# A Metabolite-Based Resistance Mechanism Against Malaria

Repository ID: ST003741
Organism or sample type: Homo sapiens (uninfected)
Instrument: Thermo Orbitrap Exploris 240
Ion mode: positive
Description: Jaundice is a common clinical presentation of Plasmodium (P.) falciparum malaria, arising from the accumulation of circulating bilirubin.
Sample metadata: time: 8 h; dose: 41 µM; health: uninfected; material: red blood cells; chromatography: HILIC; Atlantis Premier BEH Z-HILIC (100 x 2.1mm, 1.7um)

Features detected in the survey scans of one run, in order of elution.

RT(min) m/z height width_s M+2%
9.72 152.0366 2.7e5 6 -
9.72 615.2261 2.5e5 8 -
9.72 74.0600 2.5e5 27 -
9.72 522.2617 2.0e5 14 -
9.72 128.0704 1.3e5 207 -
9.72 747.2724 1.1e5 12 -
9.74 477.2222 5.2e5 12 -
9.74 99.0898 2.6e5 9 -
9.74 333.0436 2.1e5 8 -
9.74 221.0951 1.8e5 8 -
9.74 761.3628 1.3e5 13 -
9.74 126.0548 1.3e5 18 -
9.74 60.0275 1.2e5 12 -
9.74 540.1177 1.1e5 6 -
9.75 853.8300 5.5e5 8 -
9.75 312.1948 5.0e5 18 -
9.75 769.2170 2.7e5 9 -
9.75 352.1643 1.2e5 9 -
9.77 258.1097 4.0e5 12 -
9.77 286.1592 3.9e5 15 -
9.77 756.2586 3.2e5 13 -
9.77 336.0519 1.5e5 15 -
9.77 619.2345 1.3e5 4 -
9.78 167.1541 1.9e5 33 -
9.78 552.0975 1.3e5 5 -
9.80 299.0434 2.7e5 5 -
9.80 194.1172 2.5e5 5 -
9.80 182.1649 1.6e5 4 -
9.80 184.1804 1.6e5 3 -
9.80 247.1285 1.1e5 4 -
9.80 261.1306 7.9e4 24 -
9.81 146.1650 4.0e5 4 -
9.81 521.1678 3.3e5 4 -
9.81 132.0766 1.8e5 18 -
9.81 280.1874 1.5e5 15 -
9.81 217.1044 1.1e5 43 -
9.81 438.3783 7.3e4 241 -
9.83 494.8110 6.3e5 5 -
9.83 184.9853 5.7e5 23 -
9.83 470.8111 2.6e5 9 -
